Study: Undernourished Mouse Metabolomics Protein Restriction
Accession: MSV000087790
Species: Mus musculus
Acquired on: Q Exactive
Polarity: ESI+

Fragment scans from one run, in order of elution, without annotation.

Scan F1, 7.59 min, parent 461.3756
(55.0560, 10)
(67.0561, 8)
(69.0719, 21)
(81.0721, 26)
(83.0879, 8)
(95.0882, 23)
(109.1043, 16)
(137.0999, 7)
(149.1007, 10)
(165.0956, 100)
(191.1117, 9)
(203.1121, 7)
(205.1278, 12)
(425.3529, 16)

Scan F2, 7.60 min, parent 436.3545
(75.0284, 5)
(81.0720, 5)
(93.0728, 4)
(117.0735, 4)
(121.1043, 4)
(127.1079, 3)
(137.0633, 8)
(149.1004, 100)
(167.1109, 4)
(177.0958, 6)
(188.1736, 3)
(237.1918, 11)
(330.1527, 4)
(373.2846, 29)

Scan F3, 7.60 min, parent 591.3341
(124.0792, 9)
(138.0953, 3)
(180.1070, 54)
(241.1405, 3)
(273.1669, 10)
(299.1475, 15)
(300.1509, 4)
(301.1630, 100)
(303.1787, 29)
(466.2468, 14)
(467.2495, 9)

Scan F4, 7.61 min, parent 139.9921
(57.9367, 35)
(58.0671, 47)
(69.0719, 9)
(70.0671, 11)
(83.0626, 17)
(116.9753, 100)

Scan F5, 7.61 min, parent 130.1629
(57.0717, 8)
(74.0257, 3)
(74.0985, 11)
(78.0009, 19)
(84.0833, 2)
(86.0089, 2)
(86.0987, 2)
(87.0065, 59)
(88.1146, 48)
(96.0123, 3)
(113.9669, 11)
(130.1628, 100)

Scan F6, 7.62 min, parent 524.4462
(67.0562, 6)
(69.0719, 18)
(81.0722, 23)
(95.0882, 23)
(109.1040, 11)
(123.1203, 7)
(137.1364, 6)
(149.1004, 19)
(165.0957, 100)
(191.1121, 6)
(203.1124, 6)
(205.1280, 18)
(425.3531, 59)
(443.3654, 26)

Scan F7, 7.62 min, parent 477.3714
(55.0561, 9)
(69.0719, 11)
(79.0565, 5)
(81.0720, 10)
(93.0724, 9)
(95.0881, 8)
(107.0893, 5)
(109.1043, 10)
(137.1000, 12)
(149.1002, 10)
(165.0956, 100)
(177.0961, 7)
(205.1279, 10)
(459.3564, 9)

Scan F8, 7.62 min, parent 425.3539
(67.0563, 11)
(69.0719, 15)
(81.0721, 29)
(93.0725, 7)
(95.0884, 20)
(109.1044, 17)
(123.1204, 7)
(137.1000, 13)
(137.1365, 11)
(149.1001, 6)
(165.0957, 100)
(205.1285, 9)
(217.1287, 8)
(425.3526, 21)

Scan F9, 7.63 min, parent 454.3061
(57.0717, 22)
(62.0620, 23)
(67.0561, 5)
(71.0876, 14)
(81.0722, 7)
(83.0877, 4)
(85.1036, 8)
(95.0883, 10)
(109.1044, 5)
(155.0145, 4)
(282.2858, 9)
(313.2823, 100)
(393.2506, 6)
(436.2933, 7)

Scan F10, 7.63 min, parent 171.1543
(55.0560, 14)
(59.9201, 3)
(72.0465, 96)
(82.9845, 4)
(83.0878, 20)
(84.9173, 3)
(89.0735, 79)
(91.1221, 3)
(100.1151, 5)
(105.0819, 3)
(129.9263, 3)
(171.1540, 100)

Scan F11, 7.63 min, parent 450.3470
(81.0721, 19)
(95.0882, 17)
(109.0680, 10)
(121.0683, 15)
(136.0557, 32)
(137.0636, 100)
(138.0714, 48)
(150.0720, 14)
(177.0961, 85)
(374.2900, 21)
(402.3239, 9)
(414.3235, 47)
(432.3351, 46)
(450.3469, 58)

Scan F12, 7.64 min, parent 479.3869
(55.0560, 8)
(67.0562, 11)
(69.0718, 27)
(81.0722, 30)
(83.0878, 9)
(93.0725, 10)
(95.0881, 30)
(109.1042, 16)
(123.1203, 12)
(137.1362, 10)
(149.1002, 14)
(165.0956, 100)
(205.1280, 20)
(425.3528, 32)

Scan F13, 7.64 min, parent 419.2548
(57.0717, 18)
(71.0876, 34)
(81.0722, 18)
(85.1036, 17)
(93.0725, 9)
(95.0882, 19)
(123.1202, 13)
(149.0275, 32)
(154.0667, 10)
(197.0865, 100)
(231.1077, 13)
(237.1187, 11)
(401.2426, 10)
(419.2540, 9)

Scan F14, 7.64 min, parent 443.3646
(55.0560, 12)
(67.0562, 12)
(69.0719, 27)
(81.0722, 32)
(83.0878, 10)
(93.0727, 10)
(95.0883, 24)
(109.1044, 21)
(121.1048, 9)
(149.1004, 77)
(165.0957, 100)
(203.1127, 9)
(205.1288, 16)
(425.3528, 12)

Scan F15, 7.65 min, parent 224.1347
(56.9440, 15)
(58.0670, 13)
(72.9392, 13)
(79.0564, 22)
(91.0568, 19)
(93.0725, 63)
(97.9716, 16)
(113.9670, 58)
(121.0682, 19)
(131.9782, 11)
(141.9627, 34)
(159.9735, 34)
(165.0594, 37)
(224.1344, 100)

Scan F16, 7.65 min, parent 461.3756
(55.0560, 11)
(67.0562, 16)
(69.0720, 27)
(81.0722, 41)
(83.0878, 10)
(93.0723, 10)
(95.0882, 26)
(109.1043, 15)
(119.0890, 10)
(123.1202, 10)
(149.1002, 57)
(165.0957, 100)
(205.1284, 17)
(425.3536, 16)

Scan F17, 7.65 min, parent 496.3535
(57.0718, 5)
(60.0827, 17)
(71.0751, 5)
(71.0876, 3)
(86.0988, 53)
(95.0882, 3)
(104.1099, 100)
(125.0034, 28)
(184.0786, 87)
(478.3433, 7)
(496.3540, 33)

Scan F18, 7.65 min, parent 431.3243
(60.0462, 44)
(69.0719, 21)
(81.0720, 13)
(83.0879, 21)
(95.0882, 17)
(106.0529, 97)
(116.0375, 45)
(145.0648, 100)
(163.0760, 12)
(280.2720, 17)
(298.2826, 39)
(326.2776, 73)
(395.3004, 15)
(413.3118, 66)

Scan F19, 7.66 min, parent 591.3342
(120.0842, 3)
(124.0790, 8)
(138.0956, 4)
(180.1069, 51)
(227.1225, 3)
(241.1405, 3)
(273.1678, 10)
(299.1471, 16)
(300.1508, 5)
(301.1630, 100)
(303.1788, 28)
(466.2455, 12)
(467.2504, 10)

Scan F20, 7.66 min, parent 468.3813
(79.0564, 4)
(81.0721, 13)
(95.0883, 6)
(97.1040, 5)
(107.0882, 5)
(109.0678, 5)
(137.0636, 100)
(151.0793, 5)
(177.0962, 18)
(179.9501, 4)
(191.1126, 15)
(375.2995, 15)
(397.3234, 5)
(415.3286, 7)

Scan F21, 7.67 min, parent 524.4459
(55.0561, 8)
(69.0719, 14)
(81.0721, 22)
(95.0885, 27)
(109.1044, 10)
(123.1205, 7)
(137.1367, 12)
(149.1002, 78)
(165.0956, 100)
(191.1130, 7)
(203.1121, 7)
(205.1285, 16)
(425.3534, 66)
(443.3636, 43)

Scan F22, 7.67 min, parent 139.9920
(57.9367, 23)
(58.0670, 33)
(69.0718, 5)
(70.0672, 7)
(83.0626, 18)
(116.9753, 100)
(139.9914, 8)

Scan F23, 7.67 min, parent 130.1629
(57.0717, 10)
(74.0256, 3)
(74.0986, 12)
(78.0010, 20)
(84.0832, 4)
(86.0089, 3)
(87.0065, 85)
(88.1145, 45)
(96.0120, 5)
(113.9670, 14)
(130.1628, 100)

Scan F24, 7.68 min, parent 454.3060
(57.0353, 5)
(57.0717, 22)
(62.0620, 32)
(71.0875, 14)
(81.0723, 6)
(83.0878, 4)
(85.1036, 8)
(95.0882, 7)
(98.9870, 5)
(155.0146, 5)
(282.2863, 9)
(313.2824, 100)
(393.2513, 5)
(436.2944, 5)

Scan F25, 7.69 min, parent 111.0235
(55.0561, 4)
(70.0671, 30)
(83.0624, 5)
(87.0065, 14)
(88.0068, 100)
(93.0476, 5)
(97.0122, 57)

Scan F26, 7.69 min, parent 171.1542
(55.0561, 19)
(72.0464, 94)
(83.0878, 24)
(89.0734, 80)
(100.1148, 5)
(139.9945, 3)
(171.1540, 100)

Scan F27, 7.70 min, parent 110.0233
(72.9392, 4)
(78.0010, 24)
(87.0065, 100)
(96.0119, 5)

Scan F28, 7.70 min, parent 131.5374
(69.0720, 7)
(79.0010, 4)
(86.0988, 100)
(87.0064, 4)
(88.0067, 84)
(97.0123, 28)
(115.9672, 12)
(116.9750, 4)

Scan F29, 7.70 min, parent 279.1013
(94.9741, 2)
(95.0882, 2)
(102.1151, 2)
(105.0479, 2)
(110.0195, 2)
(110.0277, 2)
(124.0901, 3)
(149.0276, 36)
(173.0559, 8)
(201.0519, 33)
(219.0630, 46)
(279.1009, 100)

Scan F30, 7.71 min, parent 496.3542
(57.0717, 4)
(60.0827, 15)
(71.0750, 5)
(71.0875, 3)
(86.0988, 48)
(104.1099, 100)
(125.0034, 25)
(184.0785, 92)
(478.3427, 9)
(496.3536, 37)

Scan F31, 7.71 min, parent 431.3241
(57.0717, 12)
(60.0462, 40)
(69.0718, 18)
(83.0878, 14)
(97.1039, 16)
(106.0528, 83)
(116.0374, 42)
(145.0648, 100)
(151.0429, 15)
(280.2704, 17)
(298.2822, 30)
(326.2777, 60)
(395.3007, 14)
(413.3122, 51)

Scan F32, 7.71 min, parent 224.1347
(56.9440, 17)
(58.0670, 15)
(72.9391, 14)
(79.0565, 21)
(91.0568, 19)
(93.0725, 70)
(97.9715, 19)
(113.9669, 78)
(121.0682, 25)
(131.9779, 15)
(141.9625, 34)
(159.9736, 37)
(165.0592, 38)
(224.1342, 100)

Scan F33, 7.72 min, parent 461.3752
(55.0560, 12)
(67.0562, 11)
(69.0719, 20)
(81.0720, 22)
(95.0882, 19)
(97.1038, 6)
(109.1041, 12)
(119.0890, 10)
(137.1007, 7)
(149.1003, 64)
(163.0805, 7)
(165.0956, 100)
(177.0960, 9)
(443.3667, 11)

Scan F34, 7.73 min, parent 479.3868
(55.0561, 7)
(67.0562, 10)
(69.0718, 22)
(81.0722, 22)
(83.0878, 7)
(95.0883, 21)
(109.1044, 15)
(123.1204, 8)
(137.1000, 6)
(149.1002, 18)
(165.0955, 100)
(205.1278, 8)
(425.3541, 17)
(443.3625, 9)

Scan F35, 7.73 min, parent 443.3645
(55.0561, 8)
(67.0561, 4)
(69.0717, 9)
(79.0563, 4)
(81.0722, 15)
(83.0878, 6)
(95.0882, 12)
(109.1043, 12)
(119.0891, 5)
(137.1000, 8)
(149.1001, 32)
(165.0957, 100)
(182.8576, 4)
(425.3507, 7)

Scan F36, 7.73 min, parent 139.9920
(57.9366, 24)
(58.0670, 54)
(69.0719, 6)
(70.0670, 11)
(83.0627, 23)
(116.9752, 100)

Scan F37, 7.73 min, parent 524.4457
(55.0559, 8)
(67.0562, 6)
(69.0719, 16)
(81.0720, 15)
(93.0724, 6)
(95.0882, 12)
(109.1042, 8)
(121.1047, 5)
(149.1005, 22)
(163.0795, 10)
(165.0958, 100)
(205.1285, 12)
(425.3532, 20)
(443.3635, 37)

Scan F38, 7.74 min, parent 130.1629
(57.0717, 9)
(74.0256, 3)
(74.0985, 12)
(78.0010, 17)
(84.0830, 3)
(86.0089, 4)
(86.0988, 2)
(87.0065, 60)
(88.1146, 43)
(96.0120, 4)
(113.9671, 14)
(130.1628, 100)

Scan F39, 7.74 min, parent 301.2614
(67.0562, 15)
(81.0721, 21)
(93.0725, 15)
(95.0880, 25)
(105.0728, 20)
(107.0883, 18)
(109.1044, 27)
(121.1046, 21)
(135.1206, 26)
(147.1208, 28)
(149.1365, 14)
(187.1538, 16)
(283.2496, 100)
(301.2608, 78)

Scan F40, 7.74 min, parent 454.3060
(57.0717, 23)
(62.0620, 30)
(67.0562, 6)
(71.0876, 20)
(81.0722, 8)
(83.0880, 7)
(85.1035, 11)
(95.0878, 11)
(98.9869, 5)
(282.2859, 11)
(313.2823, 100)
(393.2501, 8)
(436.2932, 6)
(454.3068, 10)

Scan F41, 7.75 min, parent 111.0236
(70.0671, 32)
(79.0011, 7)
(87.0064, 10)
(88.0067, 100)
(93.0475, 6)
(97.0123, 61)
(106.0185, 5)

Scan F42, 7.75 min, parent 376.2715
(95.0882, 7)
(122.0763, 7)
(123.0839, 9)
(135.0840, 4)
(150.0717, 16)
(151.0796, 100)
(152.0877, 6)
(173.1011, 5)
(187.1167, 7)
(189.0960, 6)
(191.1121, 15)
(330.2644, 6)
(358.2600, 15)
(376.2711, 71)

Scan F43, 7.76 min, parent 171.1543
(55.0560, 20)
(72.0464, 100)
(83.0878, 22)
(89.0734, 79)
(171.1539, 83)

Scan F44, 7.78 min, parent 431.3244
(60.0463, 42)
(69.0718, 16)
(95.0881, 15)
(106.0528, 82)
(116.0376, 28)
(145.0647, 100)
(149.1003, 62)
(150.1037, 29)
(151.0430, 19)
(280.2717, 15)
(298.2820, 18)
(326.2768, 54)
(395.3000, 16)
(413.3120, 53)

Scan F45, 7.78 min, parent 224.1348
(56.9441, 17)
(58.0670, 16)
(72.9392, 13)
(79.0564, 19)
(91.0568, 14)
(93.0725, 62)
(97.9716, 16)
(113.9669, 65)
(121.0682, 23)
(131.9780, 12)
(141.9628, 33)
(159.9736, 36)
(165.0592, 34)
(224.1342, 100)

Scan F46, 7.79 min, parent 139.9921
(55.0310, 11)
(57.9367, 29)
(58.0670, 64)
(69.0722, 7)
(70.0671, 12)
(83.0627, 27)
(98.9642, 6)
(103.9529, 5)
(104.9663, 6)
(116.9752, 100)

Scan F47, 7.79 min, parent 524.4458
(55.0560, 6)
(67.0563, 7)
(69.0719, 10)
(81.0721, 19)
(83.0879, 8)
(95.0881, 16)
(104.1097, 6)
(109.1045, 9)
(149.1003, 16)
(165.0957, 100)
(184.0782, 5)
(425.3516, 14)
(443.3643, 30)
(446.4597, 5)

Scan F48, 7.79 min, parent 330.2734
(55.0560, 12)
(57.0717, 8)
(67.0561, 7)
(69.0720, 14)
(76.0415, 100)
(81.0722, 11)
(83.0877, 10)
(95.0882, 9)
(97.1039, 8)
(121.1046, 8)
(135.1205, 7)
(219.2167, 8)
(237.2276, 9)
(312.2617, 30)

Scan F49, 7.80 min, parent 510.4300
(69.0719, 4)
(81.0722, 5)
(95.0882, 4)
(149.1004, 100)
(151.0796, 10)
(189.1327, 3)
(191.1122, 4)
(411.3735, 28)
(429.3380, 4)

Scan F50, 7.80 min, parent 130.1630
(57.0717, 9)
(74.0256, 3)
(74.0985, 11)
(78.0009, 20)
(84.0831, 3)
(86.0089, 3)
(87.0065, 72)
(88.1145, 49)
(96.0119, 6)
(113.9669, 14)
(130.1627, 100)

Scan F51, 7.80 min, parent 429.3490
(69.0718, 6)
(81.0722, 8)
(93.0727, 4)
(95.0882, 7)
(121.1047, 5)
(135.0844, 3)
(149.1003, 100)
(151.0796, 21)
(177.0959, 10)
(191.1119, 13)
(205.1280, 7)

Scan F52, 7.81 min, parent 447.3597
(67.0562, 6)
(69.0719, 8)
(81.0721, 17)
(95.0882, 19)
(109.1042, 9)
(123.0840, 8)
(135.0844, 9)
(149.1003, 53)
(151.0796, 100)
(167.0750, 12)
(177.0960, 32)
(191.1120, 45)
(205.1283, 22)
(429.3484, 8)

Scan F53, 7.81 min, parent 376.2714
(95.0882, 7)
(107.0521, 4)
(123.0842, 12)
(135.0838, 4)
(150.0717, 19)
(151.0796, 100)
(152.0868, 5)
(173.1004, 6)
(187.1176, 8)
(189.0967, 4)
(191.1121, 15)
(330.2641, 5)
(358.2597, 14)
(376.2706, 70)

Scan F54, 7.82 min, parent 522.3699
(60.0826, 18)
(71.0750, 6)
(81.0721, 3)
(86.0988, 50)
(104.1100, 100)
(125.0034, 22)
(149.1003, 6)
(184.0786, 85)
(504.3560, 7)
(522.3694, 35)

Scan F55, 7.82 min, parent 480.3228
(55.0560, 17)
(62.0620, 32)
(67.0562, 16)
(69.0718, 27)
(81.0720, 16)
(86.0988, 43)
(95.0881, 21)
(97.1040, 11)
(104.1099, 50)
(125.0036, 28)
(149.1004, 58)
(165.0958, 29)
(184.0783, 19)
(339.2986, 100)

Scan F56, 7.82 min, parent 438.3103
(55.0560, 10)
(56.0513, 8)
(57.0717, 9)
(69.0718, 11)
(81.0720, 6)
(83.0878, 5)
(84.0832, 25)
(98.9869, 8)
(155.0145, 10)
(266.2915, 100)
(284.3023, 43)
(364.2715, 7)
(420.2983, 40)
(438.3095, 65)

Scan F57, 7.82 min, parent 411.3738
(67.0562, 3)
(69.0719, 7)
(81.0722, 11)
(93.0726, 3)
(95.0882, 10)
(109.1044, 5)
(121.1047, 4)
(149.1003, 100)
(411.3742, 4)

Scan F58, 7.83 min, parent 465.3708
(55.0560, 5)
(69.0718, 7)
(81.0723, 14)
(95.0882, 12)
(109.1044, 7)
(135.0845, 6)
(149.1003, 100)
(150.1041, 15)
(151.0798, 57)
(177.0964, 23)
(191.1122, 24)
(205.1281, 18)
(411.3772, 5)
(429.3488, 10)

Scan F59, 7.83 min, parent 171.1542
(55.0560, 17)
(72.0465, 100)
(83.0879, 27)
(89.0734, 82)
(100.1147, 7)
(171.1541, 97)

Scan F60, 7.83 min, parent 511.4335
(69.0718, 3)
(81.0721, 4)
(95.0882, 5)
(149.1004, 100)
(150.1038, 21)
(151.0799, 6)
(191.1118, 4)
(411.3736, 14)
(412.3772, 18)

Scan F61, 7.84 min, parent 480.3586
(60.0827, 18)
(62.0620, 19)
(69.0719, 16)
(71.0750, 12)
(81.0721, 15)
(86.0988, 78)
(95.0882, 13)
(104.1100, 100)
(125.0033, 53)
(149.1002, 32)
(165.0955, 14)
(184.0783, 29)
(339.2984, 72)
(480.3588, 95)

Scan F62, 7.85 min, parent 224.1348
(56.9441, 18)
(72.9390, 17)
(79.0565, 26)
(91.0568, 20)
(93.0725, 75)
(97.9716, 17)
(113.9670, 84)
(121.0683, 22)
(131.9781, 15)
(141.9628, 34)
(155.9787, 12)
(159.9738, 42)
(165.0593, 42)
(224.1344, 100)

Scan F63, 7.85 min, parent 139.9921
(55.0307, 7)
(57.0686, 6)
(57.9366, 31)
(58.0670, 59)
(69.0718, 10)
(70.0669, 14)
(72.0829, 5)
(83.0626, 19)
(106.9373, 5)
(116.9754, 100)
(127.8283, 6)

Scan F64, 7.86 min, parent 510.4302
(81.0721, 5)
(95.0882, 4)
(149.1003, 100)
(151.0796, 11)
(191.1121, 6)
(205.1278, 3)
(411.3737, 28)
(429.3479, 5)

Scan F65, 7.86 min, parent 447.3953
(67.0563, 7)
(69.0719, 8)
(81.0722, 15)
(95.0883, 15)
(109.1044, 9)
(121.1046, 6)
(123.0839, 7)
(135.0845, 7)
(149.1003, 100)
(151.0796, 75)
(167.0756, 8)
(177.0961, 26)
(191.1120, 32)
(205.1280, 14)

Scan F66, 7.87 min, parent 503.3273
(81.0723, 53)
(82.9338, 25)
(110.0635, 33)
(123.1203, 100)

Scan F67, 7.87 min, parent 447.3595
(69.0719, 4)
(81.0722, 9)
(93.0726, 4)
(95.0881, 11)
(109.1043, 7)
(123.0839, 5)
(135.0841, 6)
(149.1004, 100)
(151.0796, 66)
(167.0749, 5)
(177.0962, 19)
(191.1120, 25)
(205.1282, 11)
(411.3749, 4)

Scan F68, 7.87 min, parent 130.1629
(57.0717, 7)
(74.0256, 3)
(74.0985, 12)
(78.0010, 11)
(84.0830, 2)
(86.0085, 2)
(86.0988, 2)
(87.0065, 48)
(88.1146, 45)
(96.0123, 2)
(113.9672, 9)
(130.1628, 100)

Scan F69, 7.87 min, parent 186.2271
(57.0716, 9)
(59.9424, 4)
(74.0985, 7)
(100.9700, 10)
(115.9572, 8)
(116.9551, 8)
(117.9629, 5)
(117.9828, 4)
(118.9709, 24)
(119.9787, 25)
(130.1629, 18)
(162.9717, 4)
(163.9698, 4)
(186.2269, 100)

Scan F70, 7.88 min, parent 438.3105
(55.0561, 13)
(56.0513, 6)
(58.0669, 7)
(67.0562, 7)
(69.0719, 8)
(70.0671, 6)
(83.0878, 7)
(84.0831, 27)
(98.9870, 11)
(155.0145, 12)
(266.2915, 100)
(284.3028, 54)
(420.2982, 40)
(438.3097, 75)

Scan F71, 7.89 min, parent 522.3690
(60.0828, 10)
(67.0562, 7)
(69.0720, 6)
(71.0747, 6)
(86.0987, 42)
(104.1100, 100)
(110.9117, 6)
(125.0033, 16)
(165.0954, 29)
(184.0787, 68)
(371.3657, 6)
(441.3464, 19)
(504.3517, 7)
(522.3703, 35)

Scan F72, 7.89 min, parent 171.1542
(55.0560, 22)
(72.0465, 100)
(83.0879, 31)
(89.0734, 100)
(143.1854, 4)
(153.9505, 3)
(171.1540, 94)

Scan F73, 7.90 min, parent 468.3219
(55.0562, 6)
(57.0717, 21)
(62.0621, 20)
(71.0875, 16)
(81.0719, 13)
(88.0656, 5)
(95.0882, 14)
(151.0798, 8)
(155.0140, 7)
(296.3060, 7)
(327.2986, 100)
(331.6814, 5)
(362.4385, 6)
(450.3145, 8)

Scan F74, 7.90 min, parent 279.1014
(57.0717, 4)
(67.0564, 2)
(68.8781, 2)
(121.0319, 3)
(149.0275, 66)
(171.0418, 2)
(173.0563, 5)
(201.0519, 30)
(219.0631, 34)
(279.1009, 100)

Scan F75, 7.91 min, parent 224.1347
(56.9441, 16)
(58.0670, 14)
(72.9391, 12)
(79.0564, 21)
(91.0569, 15)
(93.0726, 70)
(97.9715, 19)
(113.9669, 78)
(121.0684, 22)
(131.9780, 16)
(141.9627, 41)
(159.9737, 55)
(165.0592, 37)
(224.1343, 100)

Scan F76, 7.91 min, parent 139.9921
(57.9367, 33)
(58.0670, 67)
(70.0671, 14)
(72.0829, 12)
(83.0628, 26)
(116.9753, 100)
(123.0952, 7)

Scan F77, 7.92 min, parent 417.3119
(67.0562, 10)
(69.0718, 9)
(81.0721, 13)
(93.0725, 9)
(95.0880, 10)
(109.1041, 10)
(137.1001, 9)
(149.1004, 10)
(165.0956, 100)
(177.0954, 16)
(203.1124, 9)
(205.1278, 18)
(399.2986, 26)
(417.3099, 16)

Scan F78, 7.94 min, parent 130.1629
(57.0717, 8)
(74.0256, 2)
(74.0984, 10)
(78.0009, 11)
(86.0988, 1)
(87.0065, 47)
(88.1145, 36)
(96.0119, 4)
(113.9670, 9)
(130.1627, 100)

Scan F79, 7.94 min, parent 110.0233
(68.0514, 6)
(69.0468, 18)
(78.0009, 29)
(87.0065, 100)
(96.0120, 8)

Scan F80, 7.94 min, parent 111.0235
(56.0512, 4)
(64.0701, 4)
(68.0513, 9)
(70.0672, 100)
(83.0626, 11)
(84.0828, 4)
(87.0064, 6)
(88.0067, 59)
(93.0474, 9)
(96.0708, 6)
(97.0123, 24)

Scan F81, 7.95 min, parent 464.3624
(95.0881, 6)
(122.0759, 6)
(123.0838, 8)
(149.1002, 11)
(150.0719, 19)
(151.0796, 100)
(152.0875, 5)
(191.1119, 16)
(292.3083, 6)
(388.3058, 5)
(416.3381, 5)
(428.3390, 15)
(446.3535, 23)
(464.3658, 33)

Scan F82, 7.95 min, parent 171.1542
(55.0561, 24)
(72.0464, 100)
(83.0878, 27)
(89.0734, 82)
(100.1150, 4)
(171.1540, 95)

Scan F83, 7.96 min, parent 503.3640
(57.0719, 14)
(58.0672, 22)
(67.0561, 20)
(69.0720, 19)
(81.0722, 65)
(110.0634, 18)
(123.1204, 98)
(364.3318, 30)
(430.3785, 53)
(503.3574, 100)

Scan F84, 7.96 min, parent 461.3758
(55.0561, 18)
(69.0718, 35)
(81.0721, 19)
(83.0878, 16)
(95.0883, 23)
(107.0884, 12)
(109.1043, 21)
(149.1000, 15)
(151.0793, 12)
(165.0957, 100)
(203.1128, 17)
(205.1275, 14)
(425.3536, 16)
(443.3676, 17)

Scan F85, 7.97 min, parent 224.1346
(56.9441, 13)
(58.0670, 13)
(72.9392, 11)
(79.0564, 18)
(91.0567, 18)
(93.0725, 54)
(97.9715, 20)
(113.9669, 55)
(121.0683, 17)
(131.9780, 14)
(141.9626, 39)
(159.9737, 50)
(165.0594, 29)
(224.1343, 100)

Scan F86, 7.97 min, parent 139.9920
(55.0308, 16)
(57.9367, 31)
(58.0306, 11)
(58.0670, 87)
(69.0719, 8)
(70.0671, 21)
(72.0827, 9)
(83.0627, 32)
(97.0791, 8)
(98.0738, 32)
(99.0580, 8)
(116.9752, 100)
(122.0747, 23)
(123.0952, 11)

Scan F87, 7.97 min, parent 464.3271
(67.0562, 18)
(69.0719, 17)
(81.0723, 31)
(84.0831, 19)
(95.0881, 24)
(149.1003, 43)
(150.0718, 32)
(151.0797, 100)
(165.0956, 27)
(191.1121, 24)
(292.3076, 84)
(310.3190, 58)
(428.3352, 15)
(446.3053, 47)

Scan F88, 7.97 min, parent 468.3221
(57.0717, 33)
(62.0619, 24)
(69.0719, 10)
(71.0876, 19)
(81.0720, 6)
(85.1037, 11)
(93.0728, 8)
(95.0882, 9)
(98.9866, 7)
(155.0161, 7)
(296.3044, 13)
(327.2973, 100)
(441.9325, 6)
(450.3140, 9)

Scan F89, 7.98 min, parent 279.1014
(95.0523, 3)
(121.1046, 2)
(149.0276, 59)
(173.0567, 6)
(201.0522, 34)
(219.0633, 36)
(279.1010, 100)

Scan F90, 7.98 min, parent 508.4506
(60.0827, 4)
(69.0718, 3)
(75.0285, 4)
(81.0722, 3)
(86.0988, 8)
(93.0729, 3)
(104.1099, 31)
(125.0032, 5)
(145.1050, 3)
(149.1003, 100)
(184.0786, 3)
(427.3699, 25)

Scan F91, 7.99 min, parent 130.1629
(57.0717, 10)
(70.0672, 3)
(72.0828, 18)
(74.0984, 11)
(78.0009, 10)
(85.0784, 6)
(87.0065, 45)
(87.0942, 3)
(88.1146, 49)
(96.0121, 4)
(113.0741, 5)
(113.1105, 4)
(113.9667, 9)
(130.1628, 100)
